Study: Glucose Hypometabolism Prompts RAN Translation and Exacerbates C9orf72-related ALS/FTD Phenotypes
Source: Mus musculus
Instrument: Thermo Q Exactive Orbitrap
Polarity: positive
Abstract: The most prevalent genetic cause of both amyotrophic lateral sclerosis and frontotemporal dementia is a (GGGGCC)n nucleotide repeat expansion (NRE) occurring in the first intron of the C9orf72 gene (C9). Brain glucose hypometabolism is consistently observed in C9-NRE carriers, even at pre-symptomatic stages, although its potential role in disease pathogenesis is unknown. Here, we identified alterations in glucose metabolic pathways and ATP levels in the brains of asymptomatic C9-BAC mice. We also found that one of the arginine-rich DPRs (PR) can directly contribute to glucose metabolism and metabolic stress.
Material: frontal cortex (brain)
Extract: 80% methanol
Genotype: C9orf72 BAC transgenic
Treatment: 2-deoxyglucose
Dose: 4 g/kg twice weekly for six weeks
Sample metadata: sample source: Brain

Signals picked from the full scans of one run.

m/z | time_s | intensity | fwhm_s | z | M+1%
256.165 | 723 | 3.5e4 | 22 | - | -
279.118 | 723 | 3.5e4 | 16 | - | -
291.064 | 723 | 3.4e4 | 14 | - | -
220.003 | 724 | 4.9e5 | 12 | - | -
175.071 | 724 | 2.3e5 | 16 | - | -
157.060 | 724 | 2.0e5 | 14 | - | -
187.071 | 724 | 1.6e5 | 11 | - | -
564.097 | 724 | 1.4e5 | 12 | - | -
582.059 | 724 | 1.3e5 | 12 | - | -
177.052 | 724 | 1.2e5 | 11 | - | -
309.165 | 724 | 5.9e4 | 18 | - | -
79.990 | 724 | 5.6e4 | 16 | - | -
209.059 | 724 | 4.8e4 | 7 | - | -
250.103 | 724 | 4.4e4 | 12 | - | -
154.097 | 724 | 4.2e4 | 24 | - | -
184.027 | 724 | 3.9e4 | 7 | - | -
132.113 | 724 | 3.5e4 | 35 | - | -
315.049 | 724 | 3.5e4 | 12 | - | -
235.992 | 724 | 3.5e4 | 18 | - | -
162.022 | 724 | 3.2e4 | 19 | - | -
276.155 | 725 | 2.6e5 | 12 | - | -
276.014 | 725 | 1.9e5 | 11 | - | -
262.139 | 725 | 1.8e5 | 12 | - | -
199.034 | 725 | 1.5e5 | 11 | - | -
389.048 | 725 | 1.3e5 | 12 | - | -
182.063 | 725 | 1.1e5 | 11 | - | -
308.075 | 725 | 1.0e5 | 23 | - | -
148.055 | 725 | 9.0e4 | 10 | - | -
296.055 | 725 | 8.8e4 | 16 | - | -
254.032 | 725 | 8.0e4 | 12 | - | -
297.980 | 725 | 6.7e4 | 10 | - | -
185.114 | 725 | 6.4e4 | 17 | - | -
339.069 | 725 | 5.9e4 | 8 | - | -
466.061 | 725 | 5.5e4 | 8 | - | -
223.089 | 725 | 5.1e4 | 8 | - | -
148.068 | 725 | 4.5e4 | 17 | - | -
286.997 | 725 | 4.3e4 | 7 | - | -
245.058 | 725 | 4.0e4 | 16 | - | -
308.114 | 725 | 3.7e4 | 29 | - | -
353.991 | 725 | 3.5e4 | 5 | - | -
344.094 | 726 | 1.5e5 | 10 | - | -
217.081 | 726 | 1.3e5 | 19 | - | -
193.082 | 726 | 9.0e4 | 13 | - | -
210.075 | 726 | 8.1e4 | 10 | - | -
135.042 | 726 | 4.1e4 | 10 | - | -
304.078 | 726 | 3.8e4 | 17 | - | -
331.076 | 726 | 3.3e4 | 10 | - | -
443.161 | 728 | 8.5e4 | 13 | - | -
484.275 | 728 | 6.1e4 | 19 | - | -
389.131 | 728 | 5.6e4 | 10 | - | -
153.066 | 728 | 5.1e4 | 306 | - | -
182.081 | 728 | 4.4e4 | 28 | - | -
346.046 | 728 | 3.9e4 | 7 | - | -
130.122 | 728 | 3.8e4 | 91 | - | -
177.032 | 728 | 3.6e4 | 6 | - | -
224.185 | 728 | 3.4e4 | 359 | - | -
115.050 | 728 | 3.3e4 | 54 | - | -
191.066 | 729 | 4.9e5 | 23 | 1 | 7
304.161 | 729 | 3.0e5 | 13 | 1 | 14
221.076 | 729 | 2.0e5 | 18 | - | -
342.069 | 729 | 1.7e5 | 12 | - | -
500.090 | 729 | 1.2e5 | 10 | - | -
400.243 | 729 | 9.8e4 | 35 | - | -
212.043 | 729 | 9.6e4 | 11 | - | -
347.024 | 729 | 7.9e4 | 12 | - | -
290.134 | 729 | 6.0e4 | 12 | - | -
257.041 | 729 | 5.8e4 | 11 | - | -
206.157 | 729 | 5.4e4 | 16 | - | -
278.098 | 729 | 4.6e4 | 10 | - | -
239.031 | 729 | 4.5e4 | 11 | - | -
128.082 | 729 | 3.5e4 | 17 | - | -
141.102 | 729 | 3.1e4 | 13 | - | -
242.641 | 730 | 4.5e5 | 20 | 2 | 26
285.120 | 730 | 1.1e5 | 29 | - | -
395.066 | 730 | 8.0e4 | 18 | - | -
257.089 | 730 | 5.9e4 | 16 | - | -
164.143 | 730 | 5.4e4 | 350 | - | -
150.058 | 730 | 4.4e4 | 40 | - | -
75.100 | 730 | 3.1e4 | 225 | - | -
248.087 | 731 | 9.4e4 | 17 | - | -
194.048 | 731 | 5.9e4 | 12 | - | -
177.102 | 732 | 4.0e5 | 27 | 1 | 11
220.019 | 732 | 1.7e5 | 24 | - | -
219.097 | 732 | 1.7e5 | 10 | - | -
569.054 | 732 | 6.8e4 | 11 | - | -
381.077 | 732 | 5.9e4 | 11 | - | -
855.064 | 732 | 4.6e4 | 7 | - | -
228.123 | 732 | 4.6e4 | 83 | - | -
306.188 | 732 | 4.2e4 | 18 | - | -
234.110 | 732 | 4.0e4 | 7 | - | -
392.286 | 732 | 3.3e4 | 343 | - | -
674.131 | 732 | 3.1e4 | 8 | - | -
160.075 | 734 | 4.8e5 | 29 | 1 | 13
205.154 | 734 | 4.7e5 | 18 | - | -
216.086 | 734 | 3.1e5 | 12 | 1 | 10
359.095 | 734 | 3.0e5 | 13 | 1 | 9
140.001 | 734 | 4.7e4 | 52 | - | -
163.125 | 734 | 3.4e4 | 30 | - | -
230.149 | 734 | 3.2e4 | 11 | - | -
198.076 | 734 | 3.2e4 | 9 | - | -
227.060 | 734 | 3.1e4 | 14 | - | -
450.017 | 735 | 2.8e5 | 12 | 1 | 13
284.079 | 735 | 6.2e4 | 10 | - | -
122.060 | 735 | 5.8e4 | 61 | - | -
285.069 | 735 | 5.1e4 | 10 | - | -
615.153 | 736 | 8.5e4 | 13 | - | -
357.055 | 736 | 8.0e4 | 11 | - | -
287.052 | 736 | 7.0e4 | 11 | - | -
256.165 | 736 | 3.3e4 | 80 | - | -
227.115 | 736 | 3.1e4 | 13 | - | -
262.103 | 737 | 3.9e5 | 27 | 1 | 10
241.048 | 737 | 3.6e5 | 15 | 1 | 9
97.039 | 737 | 3.3e4 | 328 | - | -
223.058 | 737 | 3.1e4 | 14 | - | -
205.118 | 738 | 2.7e5 | 10 | 1 | 12
338.075 | 738 | 1.7e5 | 15 | - | -
190.107 | 738 | 1.4e5 | 298 | - | -
117.102 | 738 | 9.8e4 | 34 | - | -
469.048 | 738 | 9.3e4 | 11 | - | -
145.097 | 738 | 5.5e4 | 355 | - | -
263.087 | 738 | 4.7e4 | 17 | - | -
213.123 | 738 | 4.7e4 | 369 | - | -
319.124 | 738 | 4.3e4 | 18 | - | -
828.422 | 738 | 4.2e4 | 16 | - | -
271.035 | 738 | 3.7e4 | 10 | - | -
126.102 | 738 | 3.3e4 | 15 | - | -
163.127 | 738 | 3.2e4 | 10 | - | -
625.114 | 740 | 3.8e5 | 12 | 1 | 24
151.625 | 740 | 1.6e5 | 16 | - | -
244.092 | 740 | 1.4e5 | 14 | - | -
630.069 | 740 | 1.3e5 | 12 | 1 | 24
422.035 | 740 | 8.9e4 | 20 | - | -
266.159 | 740 | 7.7e4 | 20 | - | -
290.145 | 740 | 5.4e4 | 11 | - | -
405.008 | 740 | 4.6e4 | 14 | - | -
346.039 | 740 | 4.5e4 | 14 | - | -
621.443 | 740 | 4.1e4 | 11 | - | -
776.081 | 740 | 3.7e4 | 9 | - | -
145.133 | 740 | 3.0e4 | 316 | - | -
237.107 | 741 | 1.2e5 | 16 | - | -
710.077 | 741 | 1.1e5 | 11 | - | -
103.061 | 741 | 9.9e4 | 17 | - | -
709.934 | 741 | 9.7e4 | 12 | - | -
140.037 | 741 | 7.8e4 | 12 | - | -
710.220 | 741 | 7.5e4 | 14 | - | -
828.088 | 741 | 7.1e4 | 11 | - | -
827.921 | 741 | 6.0e4 | 11 | 3 | 122
710.506 | 741 | 5.7e4 | 6 | - | -
291.154 | 741 | 4.0e4 | 9 | - | -
92.070 | 741 | 3.5e4 | 21 | - | -
621.192 | 741 | 3.3e4 | 9 | - | -
132.082 | 741 | 3.0e4 | 34 | - | -
709.790 | 742 | 1.1e5 | 9 | - | -
524.101 | 742 | 4.5e4 | 5 | - | -
710.363 | 742 | 4.2e4 | 15 | - | -
203.150 | 743 | 5.2e5 | 36 | 1 | 10
371.035 | 743 | 2.2e5 | 11 | 1 | 12
273.147 | 743 | 9.2e4 | 7 | - | -
233.041 | 743 | 7.5e4 | 11 | - | -
697.099 | 743 | 5.1e4 | 7 | - | -
490.072 | 743 | 3.1e4 | 10 | - | -
108.068 | 743 | 3.1e4 | 96 | - | -
249.053 | 745 | 2.8e5 | 11 | - | -
323.108 | 745 | 1.0e5 | 11 | - | -
449.132 | 745 | 3.6e4 | 10 | - | -
351.041 | 745 | 3.3e4 | 9 | - | -
255.064 | 746 | 9.2e4 | 9 | - | -
602.099 | 746 | 7.1e4 | 17 | - | -
188.055 | 746 | 5.0e4 | 10 | - | -
579.071 | 746 | 3.1e4 | 5 | - | -
163.139 | 746 | 3.0e4 | 33 | - | -
126.055 | 747 | 3.9e5 | 395 | - | -
168.065 | 747 | 3.0e5 | 11 | 1 | 9
447.030 | 747 | 1.1e5 | 9 | - | -
174.127 | 747 | 8.4e4 | 369 | - | -
706.063 | 747 | 7.7e4 | 9 | - | -
621.318 | 747 | 6.4e4 | 15 | - | -
218.984 | 747 | 5.7e4 | 28 | - | -
278.086 | 747 | 5.1e4 | 57 | - | -
260.010 | 747 | 4.6e4 | 35 | - | -
144.065 | 748 | 4.5e5 | 11 | 1 | 7
316.960 | 748 | 5.1e4 | 19 | - | -
127.039 | 748 | 4.4e4 | 16 | - | -
573.818 | 748 | 3.8e4 | 15 | - | -
507.917 | 750 | 3.6e4 | 9 | - | -
116.010 | 751 | 1.3e5 | 11 | - | -
256.927 | 751 | 9.8e4 | 12 | - | -
279.005 | 751 | 4.2e4 | 21 | - | -
248.052 | 752 | 4.4e5 | 12 | - | -
213.015 | 752 | 3.2e5 | 12 | - | -
231.026 | 752 | 3.0e5 | 14 | - | -
140.010 | 752 | 1.6e5 | 12 | - | -
97.028 | 752 | 1.5e5 | 11 | - | -
353.920 | 752 | 1.1e5 | 20 | - | -
254.042 | 752 | 1.1e5 | 12 | - | -
98.984 | 752 | 8.9e4 | 12 | - | -
196.961 | 752 | 8.3e4 | 11 | - | -
487.115 | 752 | 6.5e4 | 14 | - | -
262.139 | 752 | 5.3e4 | 14 | - | -
292.078 | 752 | 5.2e4 | 15 | - | -
311.963 | 752 | 5.1e4 | 10 | - | -
409.941 | 752 | 4.1e4 | 9 | - | -
531.863 | 752 | 3.9e4 | 15 | - | -
213.987 | 752 | 3.6e4 | 7 | - | -
450.925 | 752 | 3.3e4 | 12 | - | -
294.937 | 752 | 3.2e4 | 10 | - | -
392.914 | 752 | 3.1e4 | 10 | - | -
416.859 | 753 | 3.3e5 | 16 | 1 | 6
433.886 | 753 | 2.5e5 | 15 | - | -
336.893 | 753 | 2.1e5 | 16 | - | -
438.841 | 753 | 1.9e5 | 21 | - | -
253.008 | 753 | 1.5e5 | 15 | - | -
248.087 | 753 | 8.3e4 | 14 | - | -
400.900 | 753 | 7.5e4 | 12 | - | -
430.861 | 753 | 3.0e4 | 28 | - | -
287.063 | 755 | 5.0e5 | 14 | 1 | 9
191.010 | 755 | 1.3e5 | 14 | - | -
112.050 | 755 | 1.3e5 | 33 | - | -
309.045 | 755 | 4.0e4 | 14 | - | -
540.832 | 755 | 3.4e4 | 20 | - | -
290.145 | 755 | 3.1e4 | 9 | - | -
477.912 | 755 | 3.0e4 | 10 | - | -
176.961 | 756 | 7.3e4 | 19 | - | -
373.910 | 756 | 4.9e4 | 18 | - | -
300.084 | 756 | 4.1e4 | 10 | - | -
202.107 | 756 | 3.7e4 | 100 | - | -
217.988 | 756 | 3.6e4 | 15 | - | -
278.063 | 757 | 1.8e5 | 14 | - | -
261.036 | 757 | 1.5e5 | 20 | - | -
291.129 | 758 | 2.4e5 | 11 | - | -
243.026 | 758 | 2.4e5 | 13 | - | -
191.066 | 758 | 1.9e5 | 13 | - | -
283.018 | 758 | 8.0e4 | 15 | - | -
260.052 | 758 | 5.8e4 | 13 | - | -
146.027 | 760 | 5.8e4 | 14 | - | -
145.049 | 760 | 3.8e4 | 19 | - | -
263.052 | 760 | 3.8e4 | 13 | - | -
276.107 | 760 | 3.7e4 | 18 | - | -
163.125 | 760 | 3.5e4 | 44 | - | -
109.028 | 760 | 3.0e4 | 11 | - | -
192.032 | 761 | 3.4e5 | 15 | 1 | 6
120.055 | 761 | 4.1e4 | 353 | - | -
90.066 | 761 | 3.4e4 | 64 | - | -
133.072 | 762 | 3.2e5 | 116 | - | -
562.153 | 763 | 1.9e5 | 13 | 1 | 23
345.080 | 763 | 1.1e5 | 13 | - | -
240.924 | 763 | 4.7e4 | 44 | - | -
460.823 | 763 | 4.5e4 | 25 | - | -
206.066 | 765 | 9.2e4 | 14 | - | -
358.875 | 765 | 7.1e4 | 34 | - | -
416.872 | 765 | 4.6e4 | 24 | - | -
286.068 | 765 | 4.3e4 | 11 | - | -
436.097 | 765 | 3.1e4 | 9 | - | -
369.248 | 766 | 1.1e5 | 22 | 1 | 20
484.115 | 766 | 3.9e4 | 11 | - | -
273.147 | 767 | 6.9e4 | 20 | - | -
185.128 | 767 | 4.6e4 | 17 | - | -
347.094 | 767 | 3.6e4 | 25 | - | -
164.081 | 767 | 3.2e4 | 106 | - | -
243.073 | 768 | 1.5e5 | 28 | - | -
179.128 | 768 | 4.8e4 | 29 | - | -
161.079 | 768 | 3.3e4 | 37 | - | -
342.138 | 770 | 1.7e5 | 42 | 1 | 14
124.058 | 770 | 1.0e5 | 365 | - | -
213.094 | 770 | 7.2e4 | 50 | - | -
308.105 | 770 | 3.8e4 | 11 | - | -
188.115 | 771 | 1.7e5 | 12 | 2 | 17
212.084 | 771 | 9.5e4 | 36 | - | -
212.105 | 771 | 9.0e4 | 53 | - | -
76.076 | 771 | 4.3e4 | 37 | - | -
290.063 | 771 | 4.1e4 | 13 | - | -
145.072 | 771 | 3.7e4 | 79 | - | -
348.139 | 771 | 3.2e4 | 13 | - | -
194.084 | 772 | 3.2e5 | 52 | 1 | 11
273.036 | 772 | 2.3e5 | 13 | - | -
316.078 | 772 | 2.3e5 | 12 | - | -
239.138 | 772 | 1.7e5 | 133 | 1 | 15
375.223 | 772 | 1.6e5 | 12 | 1 | 14
219.005 | 772 | 9.9e4 | 12 | - | -
237.015 | 772 | 6.2e4 | 12 | - | -
313.028 | 772 | 5.3e4 | 12 | - | -
504.191 | 772 | 3.9e4 | 38 | - | -
357.248 | 774 | 9.9e4 | 19 | - | -
212.085 | 774 | 8.9e4 | 53 | - | -
308.075 | 774 | 8.1e4 | 12 | - | -
291.047 | 774 | 6.0e4 | 14 | - | -
274.091 | 774 | 4.7e4 | 13 | - | -
321.057 | 775 | 6.1e4 | 10 | - | -
999.355 | 775 | 3.0e4 | 17 | 2 | 85
212.081 | 775 | 3.0e4 | 12 | - | -
303.047 | 776 | 1.2e5 | 13 | - | -
241.154 | 776 | 5.6e4 | 352 | - | -
219.169 | 776 | 5.6e4 | 13 | - | -
308.072 | 776 | 4.7e4 | 34 | - | -
205.104 | 777 | 1.2e5 | 95 | - | -
427.094 | 779 | 3.6e5 | 12 | 1 | 14
308.105 | 779 | 3.9e4 | 16 | - | -
380.857 | 779 | 3.8e4 | 26 | - | -
449.076 | 780 | 4.0e4 | 10 | - | -
273.047 | 783 | 1.8e5 | 20 | - | -
519.178 | 783 | 1.1e5 | 37 | - | -
248.169 | 783 | 7.4e4 | 94 | - | -
374.155 | 783 | 5.7e4 | 18 | - | -
262.906 | 784 | 3.1e4 | 24 | - | -
235.080 | 784 | 3.0e4 | 59 | - | -
161.128 | 785 | 3.1e4 | 23 | - | -
315.158 | 786 | 4.6e4 | 37 | - | -
472.250 | 786 | 3.1e4 | 19 | - | -
431.176 | 788 | 8.7e4 | 13 | - | -
309.165 | 788 | 8.4e4 | 21 | - | -
405.160 | 788 | 4.5e4 | 15 | - | -
346.123 | 789 | 8.7e4 | 13 | - | -
257.149 | 789 | 5.9e4 | 186 | - | -
250.050 | 789 | 4.3e4 | 39 | - | -
522.007 | 789 | 3.6e4 | 15 | - | -
606.083 | 789 | 3.1e4 | 6 | - | -
190.157 | 790 | 9.0e4 | 16 | - | -
364.088 | 790 | 5.1e4 | 12 | - | -
364.083 | 790 | 4.5e4 | 11 | - | -
506.005 | 790 | 4.0e4 | 12 | - | -
402.020 | 790 | 3.2e4 | 14 | - | -
127.058 | 790 | 3.2e4 | 310 | - | -
749.103 | 791 | 4.3e4 | 9 | - | -
462.041 | 791 | 3.8e4 | 10 | - | -
386.046 | 793 | 5.1e5 | 14 | 1 | 11
727.121 | 793 | 1.6e5 | 10 | 1 | 28
189.150 | 793 | 1.0e5 | 17 | - | -
189.152 | 793 | 8.6e4 | 17 | - | -
442.041 | 793 | 6.7e4 | 10 | - | -
178.992 | 793 | 5.1e4 | 15 | - | -
298.187 | 793 | 5.0e4 | 21 | - | -
189.148 | 793 | 4.7e4 | 21 | - | -
624.093 | 793 | 3.1e4 | 9 | - | -
180.086 | 794 | 3.5e5 | 89 | - | -
417.160 | 794 | 4.8e4 | 24 | - | -
231.133 | 794 | 3.0e4 | 178 | - | -
243.026 | 795 | 6.8e4 | 23 | - | -
170.092 | 795 | 5.3e4 | 200 | - | -
205.154 | 795 | 4.8e4 | 21 | - | -
329.073 | 795 | 3.2e4 | 12 | - | -
261.036 | 796 | 4.0e5 | 15 | 1 | 7
278.063 | 796 | 3.5e5 | 14 | 1 | 6
144.138 | 796 | 7.6e4 | 66 | - | -
194.102 | 796 | 7.2e4 | 95 | - | -
366.095 | 796 | 4.9e4 | 11 | - | -
262.050 | 796 | 4.7e4 | 25 | - | -
302.063 | 796 | 4.2e4 | 11 | - | -
291.118 | 796 | 3.7e4 | 15 | - | -
422.035 | 798 | 3.3e5 | 15 | - | -
391.283 | 798 | 1.2e5 | 432 | - | -
471.217 | 798 | 9.3e4 | 16 | 1 | 29
191.066 | 798 | 8.2e4 | 10 | - | -
94.065 | 798 | 3.3e4 | 321 | - | -
163.126 | 798 | 3.3e4 | 23 | - | -
405.008 | 799 | 3.6e5 | 14 | 1 | 10
589.043 | 799 | 1.1e5 | 15 | 1 | 17
538.082 | 799 | 8.9e4 | 14 | - | -
283.018 | 799 | 6.9e4 | 16 | - | -
225.015 | 799 | 3.6e4 | 11 | - | -
359.084 | 800 | 1.3e5 | 11 | - | -
567.061 | 800 | 4.7e4 | 9 | - | -
334.123 | 800 | 3.3e4 | 14 | - | -
423.038 | 801 | 3.7e4 | 15 | - | -
147.112 | 801 | 3.3e4 | 29 | - | -
228.195 | 803 | 6.9e4 | 334 | - | -
228.232 | 803 | 5.7e4 | 394 | - | -
262.906 | 806 | 3.2e4 | 22 | - | -
248.087 | 809 | 1.0e5 | 10 | - | -
488.190 | 809 | 9.2e4 | 13 | 1 | 16
744.081 | 809 | 7.9e4 | 15 | 1 | 27
163.127 | 809 | 3.7e4 | 21 | - | -
299.084 | 812 | 1.7e5 | 10 | 1 | 9
278.099 | 812 | 4.9e4 | 15 | - | -
260.076 | 812 | 4.7e4 | 13 | - | -
508.002 | 814 | 1.3e5 | 27 | 1 | 14
320.108 | 814 | 4.1e4 | 16 | - | -
375.114 | 819 | 1.0e5 | 13 | - | -
120.102 | 819 | 9.3e4 | 205 | - | -
235.912 | 819 | 3.2e4 | 126 | - | -
230.124 | 821 | 4.7e4 | 34 | - | -
305.000 | 821 | 3.3e4 | 13 | - | -
263.087 | 822 | 3.3e5 | 12 | 1 | 10
307.584 | 825 | 6.1e4 | 13 | - | -
163.126 | 825 | 3.8e4 | 41 | - | -
635.140 | 826 | 9.1e4 | 14 | 1 | 30
156.076 | 829 | 4.9e5 | 52 | - | -
307.082 | 829 | 1.9e5 | 13 | - | -
306.092 | 829 | 4.8e4 | 14 | - | -
212.105 | 830 | 4.0e4 | 11 | - | -
233.914 | 830 | 3.8e4 | 244 | - | -
249.071 | 831 | 1.9e5 | 13 | 1 | 8
163.139 | 831 | 3.2e4 | 77 | - | -
121.076 | 834 | 3.8e4 | 118 | - | -
183.974 | 835 | 5.7e4 | 58 | - | -
157.133 | 836 | 4.4e4 | 361 | - | -
133.097 | 838 | 4.6e5 | 7 | - | -
189.134 | 839 | 2.2e5 | 24 | - | -
142.948 | 840 | 1.3e5 | 62 | - | -
163.125 | 843 | 3.8e4 | 46 | - | -
534.114 | 844 | 5.4e4 | 20 | - | -
